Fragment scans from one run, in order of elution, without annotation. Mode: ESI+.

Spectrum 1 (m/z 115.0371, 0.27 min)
98.0620;290 | 101.0600;204 | 115.0371;9999

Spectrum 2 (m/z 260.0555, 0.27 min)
89.0403;211 | 104.1071;204 | 123.0891;262 | 124.9993;291 | 130.0881;422 | 130.1047;378 | 144.1035;306 | 147.1131;335 | 158.0849;247 | 170.0441;313 | 173.0914;233 | 189.1293;211 | 192.0113;226 | 199.1039;335 | 202.0725;262 | 215.0956;269 | 216.1211;298 | 260.0552;9999

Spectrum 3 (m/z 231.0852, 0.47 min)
86.0951;948 | 88.0399;900 | 92.9331;900 | 100.0753;1208 | 118.0853;687 | 132.1027;2724 | 132.1749;592 | 140.9939;1019 | 144.9832;616 | 157.9768;640 | 168.9814;545 | 171.1504;616 | 198.0878;948 | 204.1599;877 | 212.0925;640 | 214.1121;687 | 215.1343;1232 | 231.0853;9999

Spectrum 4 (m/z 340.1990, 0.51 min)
86.0966;2175 | 110.9759;318 | 130.0527;318 | 132.1030;9999 | 133.1085;1761 | 159.0213;356 | 162.0807;597 | 163.0588;356 | 166.0632;337 | 166.0847;452 | 170.9971;318 | 176.0901;529 | 191.1022;308 | 196.1048;346 | 214.0913;462 | 274.0977;395 | 297.1555;356 | 331.2232;500

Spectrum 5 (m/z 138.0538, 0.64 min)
116.9861;1460 | 121.0359;1532 | 121.0642;1897 | 122.0662;1167 | 138.0558;9999

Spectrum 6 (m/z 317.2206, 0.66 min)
86.0949;2395 | 120.0795;2082 | 130.0886;4893 | 133.0343;2500 | 147.0756;2082 | 147.1151;2760 | 155.0906;2030 | 173.0983;3279 | 188.0709;2082 | 196.0813;2291 | 201.1261;2863 | 217.1184;4840 | 298.2824;2186 | 299.3094;1979 | 300.1683;1979 | 301.1490;3228 | 315.1729;2656 | 317.2180;9999

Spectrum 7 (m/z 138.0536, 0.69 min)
82.0342;874 | 102.0566;1747 | 110.0354;1116 | 119.0367;3107 | 121.0647;2281 | 121.1017;1019 | 138.0555;9999

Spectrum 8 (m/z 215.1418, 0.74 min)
84.0805;1142 | 101.0562;1111 | 111.0108;926 | 116.0805;833 | 123.0910;833 | 132.9587;1605 | 133.0317;771 | 146.9995;1266 | 147.1186;2160 | 171.1108;1019 | 179.0824;987 | 192.1326;2005 | 197.1305;833 | 197.1479;895 | 198.0755;1049 | 198.1083;1882 | 198.1309;1019 | 215.1421;9999

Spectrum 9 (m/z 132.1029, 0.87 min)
84.9611;701 | 86.0959;9999 | 103.0551;3608 | 114.9663;361 | 132.1049;8417

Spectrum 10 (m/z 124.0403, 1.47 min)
84.9574;472 | 124.0402;9999

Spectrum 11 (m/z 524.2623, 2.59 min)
86.0954;863 | 116.0703;1310 | 120.0814;1490 | 129.1047;855 | 199.1090;1161 | 203.1033;1286 | 217.1192;1701 | 229.1566;1506 | 314.1713;1278 | 325.1531;1020 | 381.2081;1027 | 440.2162;1090 | 470.2299;886 | 521.2755;1286 | 522.2452;1820 | 522.2770;1726 | 522.7457;1568 | 524.2628;9999

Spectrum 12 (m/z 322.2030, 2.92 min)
86.0967;1257 | 119.0719;414 | 120.0816;1066 | 129.1064;676 | 162.0581;422 | 166.0564;652 | 183.1503;581 | 204.1390;883 | 211.1345;477 | 222.1500;581 | 254.1519;612 | 271.1776;430 | 285.1635;597 | 301.1868;644 | 306.2097;446 | 320.1654;597 | 320.1903;708 | 322.2030;9999

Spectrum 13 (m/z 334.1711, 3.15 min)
84.0781;726 | 86.0949;1064 | 87.0545;537 | 122.0287;507 | 132.1021;527 | 136.0771;577 | 143.1219;507 | 167.0682;587 | 188.0712;547 | 194.1500;517 | 227.1351;527 | 244.1385;488 | 261.1073;637 | 288.1650;597 | 316.2013;497 | 332.1200;497 | 332.2902;687 | 334.1715;9999

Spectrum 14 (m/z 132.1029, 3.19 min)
86.0600;688 | 86.0963;4970 | 116.0470;629 | 132.1045;9999

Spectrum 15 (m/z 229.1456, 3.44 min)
84.0799;1142 | 85.0646;1107 | 96.0760;934 | 123.1207;1246 | 138.1343;1072 | 141.0023;1072 | 147.1195;1557 | 165.1305;1695 | 169.0807;1038 | 173.0049;934 | 195.1277;1072 | 201.0653;1003 | 205.1618;1454 | 211.1389;1765 | 212.1559;1038 | 219.0738;1038 | 220.0848;1142 | 229.1469;9999

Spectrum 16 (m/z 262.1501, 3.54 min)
81.0690;966 | 85.0267;521 | 122.0281;491 | 124.1214;506 | 127.0758;460 | 132.1087;751 | 158.0915;660 | 172.0818;460 | 173.0860;537 | 180.0869;491 | 193.1349;613 | 216.1030;9999 | 216.1392;506 | 230.0878;782 | 231.1190;491 | 244.1763;506 | 245.1233;491 | 249.1194;568

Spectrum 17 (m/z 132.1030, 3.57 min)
86.0965;9999 | 87.1008;502 | 93.0506;544 | 122.0176;502 | 132.1040;6713

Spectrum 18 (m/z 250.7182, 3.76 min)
85.0691;2319 | 119.0862;3044 | 131.0838;3767 | 140.1061;2319 | 159.1173;3044 | 160.1179;3332 | 161.1354;4204 | 173.1529;2827 | 198.1445;2754 | 203.1082;3984 | 221.1826;2536 | 224.1504;2536 | 230.1259;2680 | 233.1977;7392 | 237.1971;2971 | 242.2137;3840 | 243.2181;2536 | 250.7144;9999

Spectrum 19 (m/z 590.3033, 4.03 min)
86.0957;1871 | 120.0789;847 | 136.0791;1284 | 155.1217;874 | 203.1245;2651 | 213.1247;9999 | 214.1278;2171 | 231.1156;1476 | 343.1682;1926 | 344.1648;1011 | 360.2015;1120 | 385.1862;861 | 446.2331;779 | 573.3642;861 | 587.2587;915 | 587.3754;847 | 588.3100;806 | 590.2994;5380

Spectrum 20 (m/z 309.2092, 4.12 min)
96.0907;3872 | 99.0799;4323 | 121.1025;4683 | 133.1052;5764 | 135.1200;5316 | 164.1077;5316 | 196.1747;4323 | 245.2307;5584 | 247.1317;3692 | 265.2578;8465 | 273.1837;4233 | 275.1761;4143 | 277.2188;3963 | 289.1841;4953 | 291.1977;8465 | 292.2312;9999 | 307.2085;5496 | 307.2410;9098

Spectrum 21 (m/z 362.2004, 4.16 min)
121.0972;1061 | 133.0314;1732 | 149.1357;987 | 155.1079;969 | 184.1151;1825 | 240.1583;2030 | 268.1950;1266 | 270.1600;987 | 288.1603;1043 | 291.1980;1006 | 307.1946;1024 | 309.2090;1378 | 316.2006;2531 | 327.2290;1750 | 328.2331;1192 | 344.2327;1322 | 360.1898;1043 | 362.2018;9999

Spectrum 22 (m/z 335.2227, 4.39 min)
79.0537;1828 | 109.0995;2257 | 117.0684;1867 | 137.0976;1789 | 163.1165;1634 | 175.1463;2062 | 189.1594;2763 | 199.1546;2296 | 207.1209;1673 | 209.1298;3269 | 297.2233;1556 | 299.2011;1595 | 317.2106;3657 | 318.2145;1556 | 319.2305;1517 | 329.2328;1634 | 333.2026;1750 | 335.2199;9999

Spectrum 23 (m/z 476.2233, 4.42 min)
116.0711;3474 | 117.0377;8451 | 118.0401;1371 | 133.1039;1060 | 186.0939;2903 | 193.1082;1207 | 213.1280;3784 | 214.0916;7782 | 237.1512;1077 | 361.1598;9999 | 362.1597;2512 | 461.2721;1093 | 473.2900;1207 | 474.1719;1060 | 474.2184;1158 | 474.2571;1664 | 474.3072;1338 | 476.2238;2593

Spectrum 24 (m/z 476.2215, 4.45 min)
116.0712;1064 | 117.0363;7245 | 125.0650;551 | 186.0963;1653 | 198.0936;616 | 214.0927;9999 | 237.1297;607 | 333.1703;635 | 351.1817;551 | 361.1593;6972 | 362.1649;635 | 397.3089;579 | 398.2589;700 | 473.2903;700 | 474.2392;859 | 474.2990;784 | 474.3371;700 | 476.2235;1699

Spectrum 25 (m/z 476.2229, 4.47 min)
85.0636;638 | 116.0713;1854 | 117.0374;8529 | 118.0400;962 | 186.0961;5268 | 213.1236;932 | 214.0918;9999 | 215.0948;707 | 216.0871;638 | 333.1596;981 | 359.1434;756 | 361.1590;8398 | 362.1571;1207 | 473.3172;912 | 474.2539;1011 | 474.2877;785 | 474.3532;854 | 476.2218;1933

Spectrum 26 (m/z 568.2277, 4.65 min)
355.2669;1095 | 373.2762;633 | 393.2130;2381 | 411.2225;4614 | 412.2272;970 | 429.2324;3755 | 430.2330;945 | 447.2423;2281 | 465.2560;573 | 509.1902;659 | 527.2029;3166 | 528.2029;1271 | 529.2016;578 | 545.1528;588 | 545.2108;9999 | 546.2148;1965 | 547.2213;1543 | 565.3661;497

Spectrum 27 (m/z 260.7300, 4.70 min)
101.1080;5816 | 107.0843;9817 | 135.0400;6181 | 135.1189;9087 | 146.1277;6724 | 160.1428;7636 | 161.1401;5816 | 171.1233;5816 | 180.1587;6363 | 187.1505;9999 | 197.1207;8183 | 199.1716;6363 | 225.1443;6724 | 242.1183;5816 | 243.1613;7818 | 243.2214;8365 | 243.7291;7636 | 249.1310;6546

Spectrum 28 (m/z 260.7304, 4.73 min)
81.0693;2344 | 107.0839;2863 | 109.1052;5468 | 133.1036;3020 | 135.1206;2240 | 145.1002;3281 | 151.1147;3855 | 161.0978;2135 | 179.1038;4062 | 180.1128;2656 | 188.1703;2447 | 197.1190;4323 | 199.1681;4218 | 202.1491;2863 | 215.1316;9999 | 234.2113;5468 | 243.1633;5258 | 243.2215;8227

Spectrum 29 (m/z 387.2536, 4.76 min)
119.0855;2510 | 123.1150;1673 | 131.0837;1837 | 163.1147;1734 | 173.1308;1837 | 183.1167;1999 | 197.1339;1999 | 209.1340;2020 | 211.1515;2142 | 213.1620;1734 | 245.1525;2204 | 351.2265;2081 | 353.2498;4101 | 355.2657;9999 | 369.2550;3816 | 371.2598;7836 | 373.2711;2632 | 387.2507;6103

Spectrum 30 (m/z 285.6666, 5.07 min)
83.0826;1777 | 97.9915;1587 | 119.0851;1841 | 184.1043;1968 | 187.1044;2126 | 189.0912;3174 | 206.1136;1841 | 215.1212;5239 | 217.1638;1587 | 224.1316;9999 | 233.1344;7587 | 242.1364;6601 | 245.1434;2380 | 251.1449;3808 | 254.1474;1999 | 260.1492;8095 | 263.1515;3300 | 272.1551;7743

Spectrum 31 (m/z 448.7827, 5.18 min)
99.0809;2140 | 146.1082;2366 | 161.1302;2592 | 355.2697;5772 | 373.2743;2592 | 391.2817;3632 | 400.2390;3294 | 401.2522;2423 | 410.2662;2704 | 414.3040;1915 | 419.2577;3548 | 428.2712;3465 | 431.3176;2732 | 436.2718;3548 | 437.2777;5154 | 446.2523;2535 | 446.2951;2423 | 447.2452;9999

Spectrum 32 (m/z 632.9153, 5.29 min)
159.1174;805 | 222.1163;1064 | 337.2499;1026 | 355.2644;2923 | 356.2657;1007 | 373.2720;1811 | 411.2185;1026 | 429.2362;1629 | 447.2427;4993 | 448.2455;1284 | 465.2516;2023 | 483.2734;987 | 605.4017;1687 | 605.8973;882 | 606.3920;1016 | 630.3724;978 | 631.4053;872 | 632.9155;9999

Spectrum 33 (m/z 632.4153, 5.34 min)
161.1349;1105 | 222.1153;1330 | 347.2032;1158 | 355.2662;5897 | 373.2806;1921 | 391.2906;2264 | 410.2617;1580 | 429.2324;3278 | 430.2408;1368 | 447.2465;5472 | 448.2450;1382 | 465.2527;2329 | 466.2577;1145 | 605.3986;1368 | 614.3970;1250 | 614.9051;1500 | 630.4019;1263 | 632.4172;9999

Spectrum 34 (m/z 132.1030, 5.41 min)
86.0970;9999 | 87.0984;870 | 113.0604;464 | 117.0456;677 | 132.1040;9071

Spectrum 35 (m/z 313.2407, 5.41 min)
99.0845;4104 | 107.0875;3432 | 109.1031;3208 | 111.0810;9106 | 135.1216;6640 | 140.1110;3508 | 149.1381;3359 | 158.1196;7538 | 160.1198;3955 | 247.2122;4104 | 265.2547;3955 | 271.1620;3359 | 275.2057;6196 | 277.2239;5073 | 279.1558;3955 | 295.2238;5522 | 311.2273;8881 | 311.2966;9999

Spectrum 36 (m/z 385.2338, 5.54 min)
133.1034;5677 | 143.0863;7880 | 145.1002;7033 | 157.1023;4659 | 171.1194;5168 | 175.0778;4490 | 175.1157;4490 | 191.1464;5677 | 197.1350;4490 | 227.1312;7542 | 259.1674;5677 | 321.2492;6779 | 365.2279;4659 | 367.2347;9827 | 368.2263;5849 | 371.2544;9999 | 383.2232;6607 | 383.2907;9827

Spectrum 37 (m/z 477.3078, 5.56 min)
81.0720;1376 | 153.1289;1222 | 159.1169;1443 | 162.0225;2885 | 179.0503;1359 | 193.1201;1273 | 335.2057;1765 | 353.2002;1324 | 439.3037;1341 | 458.2905;2020 | 459.2838;2428 | 459.3159;1222 | 460.2868;1409 | 462.2993;1256 | 474.3213;1799 | 475.2858;2258 | 475.3108;2563 | 477.3036;9999

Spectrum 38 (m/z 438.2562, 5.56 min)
125.0591;4915 | 133.1036;5088 | 148.1232;4570 | 173.1152;4656 | 218.1486;4656 | 241.1770;5000 | 247.1745;4570 | 323.2579;9831 | 355.2613;5088 | 369.2480;4570 | 373.2671;4656 | 387.2549;6205 | 405.2628;4743 | 419.2561;9999 | 421.2196;4743 | 436.2276;5000 | 436.2804;6378 | 436.3242;4827

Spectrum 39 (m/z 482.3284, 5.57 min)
75.0242;3816 | 145.1049;2180 | 151.1140;2125 | 161.1348;3325 | 317.1858;3816 | 335.1905;7738 | 336.2007;2425 | 353.2018;9999 | 365.2513;2207 | 435.2675;2180 | 446.3128;3596 | 462.3056;3759 | 464.2283;2344 | 464.3188;5639 | 465.2905;2452 | 479.2710;3623 | 480.2512;2315 | 480.3397;7929

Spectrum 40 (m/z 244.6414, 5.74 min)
124.0303;648 | 135.0654;609 | 159.0790;629 | 159.1202;666 | 160.1165;590 | 163.0664;590 | 164.0801;629 | 171.0657;666 | 174.0808;1333 | 183.1218;590 | 184.1038;648 | 191.0953;590 | 199.1101;781 | 203.1070;629 | 224.1279;3105 | 225.1765;1047 | 233.1325;6513 | 242.1366;9999

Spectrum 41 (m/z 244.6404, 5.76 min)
92.9239;859 | 95.0902;925 | 105.0738;837 | 107.0841;859 | 159.1192;705 | 160.1353;1057 | 170.0847;1057 | 173.0581;749 | 178.0749;815 | 197.1123;1739 | 206.1161;903 | 216.1262;815 | 224.0928;969 | 224.1281;2269 | 233.1326;6166 | 235.1083;837 | 242.1390;9999 | 243.1201;815

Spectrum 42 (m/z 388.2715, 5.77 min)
119.0873;796 | 145.0979;765 | 161.1360;842 | 169.1038;696 | 193.1215;673 | 195.1418;611 | 239.1800;572 | 245.1555;641 | 324.2165;834 | 337.2576;649 | 353.2419;796 | 355.2657;9999 | 356.2661;1066 | 370.2574;1252 | 371.2600;618 | 373.2737;2890 | 374.2584;587 | 388.2725;1415

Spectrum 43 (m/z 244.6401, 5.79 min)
124.0849;1478 | 145.1054;1478 | 168.0918;2783 | 171.0409;1218 | 177.0876;1391 | 181.8403;1044 | 186.0484;1174 | 196.0996;1218 | 197.1054;956 | 199.1603;2912 | 201.1338;1305 | 215.0720;1522 | 215.1228;2956 | 217.1171;1087 | 224.1254;9999 | 226.2137;1044 | 233.1316;4782 | 242.1371;6567

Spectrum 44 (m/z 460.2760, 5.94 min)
121.1032;2448 | 146.0282;4365 | 147.0846;3039 | 156.0755;3008 | 189.1283;1770 | 243.1791;1741 | 335.2247;1711 | 357.2858;4069 | 361.2427;1918 | 440.2494;1918 | 440.3114;1858 | 441.2282;2005 | 442.2683;4248 | 443.2643;1947 | 458.2536;4572 | 458.2925;3715 | 458.3183;3806 | 460.2763;9999

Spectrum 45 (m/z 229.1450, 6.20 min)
109.1048;806 | 129.0695;513 | 131.0885;1135 | 143.0797;915 | 147.1172;1318 | 163.0669;659 | 165.1269;1904 | 174.1304;1135 | 177.0830;879 | 183.1004;1538 | 205.9959;622 | 213.1413;915 | 225.1266;1611 | 229.1483;9999

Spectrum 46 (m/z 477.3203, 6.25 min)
119.0841;5967 | 123.1133;4475 | 151.1119;4626 | 167.0714;4103 | 203.1458;5670 | 249.1872;5670 | 255.1795;4178 | 343.2320;4402 | 349.2789;4254 | 364.2607;4178 | 413.2371;4402 | 441.3099;4699 | 441.3323;5150 | 443.3232;7011 | 458.3565;5150 | 459.3085;6418 | 475.2993;9999 | 475.3516;6491

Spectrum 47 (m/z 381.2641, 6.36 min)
93.0670;809 | 95.0830;532 | 129.0685;458 | 132.0832;596 | 133.0987;937 | 135.1190;1416 | 143.0963;511 | 161.1062;565 | 171.1132;565 | 191.1157;500 | 201.1702;596 | 217.1280;468 | 255.2148;447 | 294.2222;447 | 345.2504;532 | 365.2357;649 | 379.2474;1416 | 381.2611;9999

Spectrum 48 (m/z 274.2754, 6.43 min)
83.0853;1698 | 93.0695;1512 | 147.0949;1255 | 188.0906;1218 | 197.1036;1181 | 201.0340;1107 | 216.1259;1144 | 223.1715;1107 | 226.2555;2619 | 234.1170;1255 | 245.1206;1808 | 247.0938;1255 | 254.1490;1218 | 256.2680;5610 | 257.1601;1402 | 257.2651;1365 | 262.1602;1808 | 274.2795;9999

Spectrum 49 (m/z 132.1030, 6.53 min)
86.0965;9999 | 132.1047;6967

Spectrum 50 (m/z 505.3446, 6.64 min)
119.0855;3171 | 122.0640;2314 | 135.1172;2229 | 144.0133;2629 | 145.1020;2229 | 159.0801;2372 | 162.0259;5029 | 179.0486;5000 | 189.1664;2571 | 309.2761;2885 | 471.3426;2257 | 487.3222;5659 | 488.3461;3513 | 489.3603;2544 | 502.3564;4343 | 503.2927;4658 | 503.3314;3713 | 505.3507;9999

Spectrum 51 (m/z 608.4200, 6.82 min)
133.1035;583 | 161.1334;610 | 247.1681;721 | 357.2805;9999 | 358.2837;2494 | 395.2270;1252 | 413.2367;3369 | 414.2398;875 | 431.2469;3916 | 432.2513;1337 | 447.2446;711 | 449.2575;4763 | 450.2598;1496 | 467.2675;2361 | 599.4189;711 | 605.4476;647 | 606.4014;780 | 608.4191;9340

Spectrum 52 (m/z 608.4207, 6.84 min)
149.1321;533 | 339.2740;441 | 357.2797;8417 | 358.2842;1815 | 395.2311;837 | 412.2724;683 | 413.2370;1561 | 431.2472;2888 | 432.2502;958 | 449.2573;3510 | 450.2611;1307 | 467.2679;2102 | 468.2711;766 | 590.4139;595 | 599.4153;491 | 599.9128;666 | 606.3844;449 | 608.4187;9999

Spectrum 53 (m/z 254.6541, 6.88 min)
97.0993;1494 | 107.0887;1219 | 109.1010;2256 | 121.1036;1920 | 147.1221;1738 | 149.1331;1586 | 163.1483;1616 | 179.0839;1525 | 197.1182;2469 | 204.1114;1860 | 216.1264;1830 | 225.1357;9999 | 233.1347;3139 | 234.1393;9999 | 239.1562;1616 | 243.1491;3962 | 245.8298;1372 | 246.1522;4328

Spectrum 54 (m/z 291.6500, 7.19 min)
81.0699;2710 | 104.1100;2387 | 109.0639;2129 | 119.0149;2193 | 124.9997;5161 | 133.1008;2129 | 152.1134;3291 | 181.0245;3291 | 184.0748;9999 | 194.0908;2129 | 200.0911;2193 | 223.0753;2451 | 228.9786;2517 | 240.1032;3420 | 257.1732;2193 | 273.1964;4128 | 283.2339;2323 | 290.1406;2129

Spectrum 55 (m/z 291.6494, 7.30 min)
93.0684;3230 | 104.1048;5312 | 125.0001;3542 | 136.9311;3750 | 158.0375;3645 | 163.0033;3750 | 175.1158;3332 | 179.8534;3332 | 184.0760;9999 | 201.0491;3645 | 210.9689;4270 | 216.9778;3645 | 220.1012;3437 | 228.9843;6977 | 253.1508;3645 | 273.8489;3332 | 279.1086;3957 | 282.1785;4270

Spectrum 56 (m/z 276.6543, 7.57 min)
95.0859;7177 | 130.9726;6664 | 133.1049;6664 | 135.1149;7436 | 137.0965;8202 | 154.9382;7177 | 172.9527;7690 | 175.0386;6923 | 181.1239;8202 | 184.0731;9740 | 216.1274;9228 | 223.1751;9999 | 229.0411;6923 | 235.2546;6664 | 246.9823;6664 | 256.1300;7177 | 261.2023;9228 | 272.1249;8461

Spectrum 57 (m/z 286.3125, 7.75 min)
115.0527;465 | 136.9320;632 | 143.0382;502 | 188.9308;595 | 190.9672;688 | 217.1997;483 | 223.1788;799 | 251.2520;502 | 263.0159;613 | 265.0599;483 | 268.3021;9999 | 269.3046;4126 | 270.3120;985 | 275.2607;539 | 277.7126;725 | 278.2202;539 | 284.3040;1003 | 286.3147;8124

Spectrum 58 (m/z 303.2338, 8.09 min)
80.0568;3871 | 81.0700;4194 | 81.0794;3656 | 95.0855;9999 | 105.0717;8925 | 117.0696;4088 | 119.0847;5056 | 131.0862;7096 | 133.0951;5376 | 145.1024;5164 | 159.1113;3871 | 171.1134;5914 | 201.1660;6022 | 203.1523;3765 | 233.1531;3871 | 275.1527;4194 | 283.2106;4194 | 285.2185;7205

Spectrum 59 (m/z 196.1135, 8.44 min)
79.0509;1628 | 91.0504;847 | 93.0678;2052 | 95.0823;1694 | 95.1260;1075 | 107.0838;1140 | 112.9915;847 | 119.0866;945 | 121.0976;716 | 130.9777;847 | 131.0029;5082 | 135.1165;1433 | 149.0118;9999 | 151.0901;1302 | 153.0088;782 | 167.0221;1857 | 185.0400;1108 | 196.1142;4038

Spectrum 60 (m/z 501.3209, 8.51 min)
112.0273;282 | 131.0028;379 | 149.0099;328 | 196.1148;306 | 205.1196;330 | 217.1323;271 | 223.0482;277 | 303.1873;366 | 322.2301;505 | 327.2920;462 | 335.1893;309 | 347.2384;2539 | 347.7414;1503 | 348.2382;427 | 461.2651;427 | 499.3069;551 | 499.3499;804 | 501.3215;9999

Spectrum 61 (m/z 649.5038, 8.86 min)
319.2290;260 | 321.2422;9999 | 322.2462;1732 | 322.2724;1136 | 323.2506;356 | 351.2531;1963 | 352.2536;205 | 646.4335;399 | 647.4497;953

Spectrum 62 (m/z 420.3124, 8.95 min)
93.0704;8561 | 95.0870;5136 | 107.0885;4522 | 119.0854;5000 | 129.0703;4931 | 133.1001;8084 | 145.1005;8561 | 147.1184;4522 | 169.0977;5204 | 173.0208;5482 | 175.1530;6510 | 183.0409;9999 | 185.1336;4863 | 225.1575;4863 | 311.2374;8425 | 376.2509;5204 | 401.3163;6028 | 403.3051;5482

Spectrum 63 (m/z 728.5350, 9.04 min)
131.0020;518 | 149.0146;324 | 197.1205;438 | 206.1263;352 | 243.1455;1213 | 263.2387;371 | 319.1998;407 | 337.2082;1595 | 337.2721;346 | 338.2129;382 | 374.2600;8031 | 374.7621;4221 | 375.2630;806 | 377.2678;9999 | 378.2714;1605 | 551.3976;3447 | 551.9001;2751 | 552.4008;1210

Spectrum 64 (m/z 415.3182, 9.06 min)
75.0242;559 | 81.0689;457 | 83.0842;534 | 95.0829;1042 | 109.1012;775 | 137.0590;496 | 143.0838;635 | 161.0944;1499 | 163.1137;648 | 175.1498;584 | 187.1266;445 | 245.2288;2248 | 263.2381;2502 | 264.2343;457 | 277.2170;661 | 337.2743;2248 | 367.3023;839 | 413.3064;9999

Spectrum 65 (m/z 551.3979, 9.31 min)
131.0028;546 | 149.0126;408 | 184.0757;287 | 197.1211;682 | 206.1272;897 | 319.1947;631 | 320.2025;246 | 337.2070;2798 | 338.2119;453 | 355.2161;319 | 369.3398;715 | 374.2603;9999 | 374.7620;4389 | 375.2630;1029 | 393.2321;256 | 394.7758;253 | 549.3727;339 | 551.3996;1339

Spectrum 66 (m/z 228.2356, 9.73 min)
83.0837;1359 | 97.1040;608 | 191.1913;568 | 228.2351;9999

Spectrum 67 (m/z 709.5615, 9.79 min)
184.0760;823 | 265.2542;341 | 307.2664;367 | 353.2673;7997 | 354.2691;2080 | 355.2684;297 | 379.2850;9999 | 380.2887;1380 | 381.2849;226 | 706.5934;235

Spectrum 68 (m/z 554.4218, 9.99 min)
131.0033;551 | 133.1048;409 | 135.1199;590 | 149.0143;491 | 244.1543;2248 | 321.2132;1250 | 339.2243;3166 | 340.2249;448 | 376.2352;426 | 376.2744;9999 | 376.7774;4912 | 377.1920;327 | 377.2843;1501 | 378.2712;475 | 413.2500;480 | 535.4011;371 | 551.4065;480 | 554.4224;2844

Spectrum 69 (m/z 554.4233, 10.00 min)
83.0839;406 | 131.0026;395 | 131.0856;376 | 135.1135;420 | 167.0242;312 | 195.1197;287 | 207.1347;312 | 223.0510;391 | 244.1536;1448 | 321.2120;915 | 339.2248;2416 | 340.2271;316 | 357.2297;915 | 376.2763;9999 | 376.7795;3476 | 377.7794;446 | 535.3928;387 | 554.4238;2641

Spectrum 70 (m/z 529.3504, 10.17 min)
139.0349;142 | 142.0272;165 | 175.1140;180 | 184.0764;134 | 189.1696;142 | 219.1014;213 | 371.2256;134 | 399.3017;180 | 476.2487;152 | 491.3757;264 | 491.4316;132 | 492.3901;134 | 509.3550;127 | 511.3492;162 | 526.3741;147 | 527.3358;395 | 527.4028;218 | 529.3509;9999

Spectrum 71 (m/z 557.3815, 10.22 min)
133.0995;157 | 147.1148;190 | 159.1218;147 | 191.0671;166 | 247.1360;183 | 280.2330;164 | 425.3169;149 | 449.3719;195 | 503.4111;231 | 521.4401;157 | 537.3536;207 | 538.4229;142 | 539.3762;190 | 543.4024;152 | 554.3728;316 | 554.4373;224 | 555.3619;1380 | 557.3830;9999

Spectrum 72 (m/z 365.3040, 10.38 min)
363.2886;2258 | 365.3039;9999

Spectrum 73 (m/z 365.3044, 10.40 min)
363.2889;3955 | 365.3043;9999

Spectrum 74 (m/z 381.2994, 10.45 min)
379.2835;1727 | 381.2996;9999

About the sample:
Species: Mus musculus
Instrument: maXis
Study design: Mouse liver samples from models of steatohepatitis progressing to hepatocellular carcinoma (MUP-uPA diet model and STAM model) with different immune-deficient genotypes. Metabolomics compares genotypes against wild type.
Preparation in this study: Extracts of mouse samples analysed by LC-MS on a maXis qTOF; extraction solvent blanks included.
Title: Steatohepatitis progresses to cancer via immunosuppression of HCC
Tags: HCC, NAFLD, NASH
Accession: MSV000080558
